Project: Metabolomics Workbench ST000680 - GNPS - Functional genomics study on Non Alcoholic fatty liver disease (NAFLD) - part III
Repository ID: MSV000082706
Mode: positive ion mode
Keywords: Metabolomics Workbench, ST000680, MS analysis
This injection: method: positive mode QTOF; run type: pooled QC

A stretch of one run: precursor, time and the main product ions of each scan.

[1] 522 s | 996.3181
996.3162 / 1000, 371.1017 / 196, 355.0709 / 138, 445.1145 / 101, 429.0884 / 66, 341.0175 / 59, 281.0483 / 46, 503.1103 / 46, 911.6983 / 31, 297.0687 / 31, 658.6074 / 27, 519.1486 / 24, 832.5746 / 22, 936.5962 / 18, 593.1455 / 14, 936.3954 / 14

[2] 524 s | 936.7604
901.7266 / 1000, 658.6096 / 764, 599.4940 / 116, 597.4812 / 81, 621.4867 / 74

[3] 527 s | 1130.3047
1130.3016 / 1000, 371.1017 / 161, 445.1212 / 126, 355.0712 / 110, 429.0925 / 100, 281.0522 / 31, 519.1498 / 30, 341.0247 / 23, 266.9979 / 21, 503.1219 / 14, 415.0317 / 10, 1070.5928 / 10, 297.0774 / 7

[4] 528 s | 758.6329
184.0722 / 1000, 463.3798 / 190, 461.3607 / 186, 281.0482 / 165, 429.0845 / 110, 741.5939 / 98, 597.5029 / 83, 599.5112 / 81, 341.0179 / 77, 415.0361 / 72, 221.0865 / 67, 355.0697 / 63, 597.4698 / 46

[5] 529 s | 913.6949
878.7339 / 1000, 598.4912 / 74, 597.4896 / 42

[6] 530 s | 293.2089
293.2086 / 1000, 102.1249 / 63, 128.9548 / 57, 237.1185 / 29, 164.1172 / 16

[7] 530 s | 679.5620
662.4473 / 1000, 511.2480 / 746, 369.3520 / 695, 644.5810 / 419, 311.2165 / 415, 370.3524 / 340, 663.4548 / 334, 581.5306 / 312, 662.6540 / 273, 59.0616 / 251, 661.6637 / 242, 369.3364 / 226, 293.2104 / 202, 455.1822 / 201, 455.1596 / 151, 663.4715 / 121, 567.3058 / 112, 399.1087 / 94, 661.6256 / 61, 567.2806 / 56, 567.3344 / 56

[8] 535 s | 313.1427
149.0214 / 1000, 91.0552 / 650, 205.0875 / 188, 239.0771 / 44

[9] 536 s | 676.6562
676.6483 / 1000, 658.6560 / 906, 292.3029 / 179, 264.2696 / 136, 640.6159 / 49, 640.6515 / 49, 659.6721 / 46, 290.2847 / 45

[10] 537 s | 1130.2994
1130.3000 / 1000, 371.1019 / 165, 445.1209 / 118, 355.0701 / 114, 429.0884 / 79, 341.0167 / 42, 281.0512 / 35, 519.1373 / 22, 503.1103 / 18, 266.9991 / 12, 297.0841 / 9, 593.1595 / 7

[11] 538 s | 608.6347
608.6342 / 1000, 590.6207 / 220, 591.5999 / 194, 268.2986 / 185, 340.3665 / 67, 286.3011 / 38, 239.1597 / 28, 286.3171 / 18, 590.6647 / 17, 279.1618 / 16, 496.2627 / 16, 495.2687 / 16, 313.1393 / 13, 88.1148 / 11, 240.2673 / 11

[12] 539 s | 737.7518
737.7510 / 1000, 88.1117 / 194, 720.5150 / 111, 702.5740 / 78, 632.6583 / 62, 632.6235 / 60, 650.6396 / 56, 264.2671 / 49, 604.5393 / 40, 432.2917 / 37, 579.5206 / 34, 579.5526 / 29, 178.9980 / 27, 59.0631 / 27, 650.6596 / 26, 632.5900 / 26, 684.5609 / 24, 702.6809 / 22, 440.3755 / 21, 438.3501 / 21, 438.3713 / 21, 614.6008 / 19

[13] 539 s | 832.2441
832.2432 / 1000, 355.0709 / 447, 281.0516 / 170, 503.1083 / 97, 221.0842 / 95, 429.0910 / 95, 341.0190 / 71, 415.0368 / 68, 577.1287 / 49, 266.9988 / 38, 815.2159 / 27, 207.0312 / 26, 295.1041 / 22, 400.9846 / 22, 147.0648 / 21, 489.0539 / 19

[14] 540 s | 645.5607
645.5656 / 1000, 369.3519 / 946, 367.3314 / 111, 277.2206 / 52, 135.1156 / 41

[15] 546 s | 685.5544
468.4139 / 1000, 440.3815 / 585, 467.4091 / 491, 496.4439 / 366, 439.3779 / 345, 412.3512 / 297, 411.3481 / 211, 495.4422 / 125, 524.4764 / 117, 317.2101 / 72, 369.3531 / 49

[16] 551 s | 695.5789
695.5859 / 1000, 580.5372 / 576, 369.3511 / 196, 327.2520 / 61

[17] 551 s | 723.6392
723.6373 / 1000, 663.4479 / 246, 59.0632 / 70, 551.3333 / 67, 663.4813 / 65, 607.3879 / 63, 706.4930 / 22, 607.4193 / 19, 495.2690 / 18, 664.4540 / 17, 439.1973 / 13, 608.5702 / 12, 608.4011 / 11

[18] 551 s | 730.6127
369.3540 / 1000, 730.6143 / 236, 695.5871 / 183, 243.2148 / 74, 695.5582 / 66, 665.4210 / 53, 367.3361 / 52, 327.2355 / 50

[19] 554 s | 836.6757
836.6708 / 1000, 563.4663 / 612, 537.4464 / 412, 591.4988 / 391, 549.4819 / 326, 819.7011 / 279, 523.4681 / 247, 551.4978 / 121, 577.5387 / 120, 565.4957 / 86, 517.4232 / 74, 619.5206 / 69, 597.4808 / 65, 515.4073 / 60, 599.5187 / 55, 491.4135 / 54, 565.4688 / 49, 521.4544 / 45, 535.4399 / 43, 577.5011 / 42, 523.5012 / 42, 569.4478 / 40

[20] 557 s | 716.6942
716.6867 / 1000, 59.0621 / 125, 699.6082 / 94, 609.2492 / 20, 385.0117 / 19, 282.2915 / 13, 430.3946 / 13

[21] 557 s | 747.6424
747.6475 / 1000, 687.5569 / 142, 681.6138 / 93, 729.7098 / 79, 59.0626 / 78, 687.6371 / 64, 687.5819 / 61, 688.5803 / 58, 689.5995 / 51, 688.5941 / 42, 689.5513 / 34, 703.6075 / 26, 689.5723 / 25, 369.3583 / 25, 681.6381 / 17, 161.1288 / 16, 88.1124 / 15, 469.3234 / 14, 687.5273 / 13, 89.0738 / 9, 524.4922 / 7, 319.2211 / 6

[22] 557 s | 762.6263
465.3955 / 1000, 463.3777 / 536, 680.6199 / 535, 601.5203 / 516, 573.4883 / 369, 491.4123 / 361, 545.4581 / 347, 745.6385 / 211, 519.4415 / 183, 517.4245 / 149, 467.4118 / 136, 575.5023 / 109, 547.4722 / 91, 489.3912 / 70, 727.6263 / 47

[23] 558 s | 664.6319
369.3520 / 1000, 664.6246 / 813, 608.3931 / 248, 552.3336 / 192, 647.5761 / 187, 496.2706 / 166, 367.3357 / 95, 495.2698 / 59, 551.3284 / 45

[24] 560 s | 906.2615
906.2609 / 1000, 429.0899 / 356, 355.0710 / 250, 341.0188 / 107, 281.0516 / 92, 221.0844 / 78, 503.1080 / 44, 889.2362 / 37, 295.1040 / 31, 415.0380 / 29, 207.0322 / 25, 266.9998 / 21, 577.1232 / 18, 651.1445 / 18, 400.9856 / 17, 147.0653 / 15

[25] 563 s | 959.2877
959.2846 / 1000, 664.4613 / 87, 71.0613 / 53, 680.6263 / 43, 680.4666 / 40, 681.6255 / 37, 663.4530 / 28, 681.4722 / 28, 843.6059 / 20, 942.6220 / 19, 647.4973 / 18, 608.4009 / 16, 956.2037 / 15, 648.5066 / 12, 605.5426 / 11, 69.0457 / 11, 88.1114 / 11, 369.3470 / 11, 923.8940 / 9, 681.5240 / 8, 680.5121 / 8, 301.1371 / 8

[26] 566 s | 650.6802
650.6823 / 1000, 632.6673 / 214, 282.3139 / 158, 633.6471 / 103, 368.3844 / 74, 264.2673 / 30, 300.3198 / 29, 268.2996 / 18, 282.2797 / 18, 633.6877 / 17, 601.6075 / 15, 300.3496 / 12, 372.3266 / 12, 353.3473 / 11, 314.3456 / 11, 368.4170 / 9

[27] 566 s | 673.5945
673.5942 / 1000, 369.3510 / 839, 305.2455 / 136, 367.3336 / 85, 161.1337 / 45

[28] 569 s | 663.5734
369.3535 / 1000, 607.3938 / 716, 495.2641 / 598, 551.3285 / 539, 663.5656 / 444, 295.2259 / 288, 439.2046 / 153, 277.2176 / 142, 383.1412 / 47

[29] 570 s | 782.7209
551.5035 / 1000, 184.0725 / 909, 88.1144 / 216, 523.4679 / 165, 599.5163 / 165, 579.5536 / 113, 723.4942 / 82, 747.6148 / 75, 166.0569 / 71, 723.5511 / 66, 722.6326 / 66, 765.6563 / 51, 765.6837 / 51, 744.4578 / 50, 599.4825 / 45, 579.5191 / 44, 528.4236 / 42, 523.4503 / 42, 509.4320 / 41, 146.9856 / 41

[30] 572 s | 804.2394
804.2344 / 1000, 371.1025 / 512, 355.0703 / 450, 413.2686 / 410, 414.2678 / 383, 281.0513 / 294, 429.0839 / 261, 445.1203 / 244, 341.0141 / 242, 499.6748 / 177, 500.6980 / 161, 611.8726 / 156, 501.6958 / 155, 506.4255 / 150, 499.6954 / 138, 267.0008 / 128, 523.5489 / 118, 599.4968 / 104, 297.0870 / 100, 207.0315 / 86, 612.8917 / 86, 501.7211 / 82
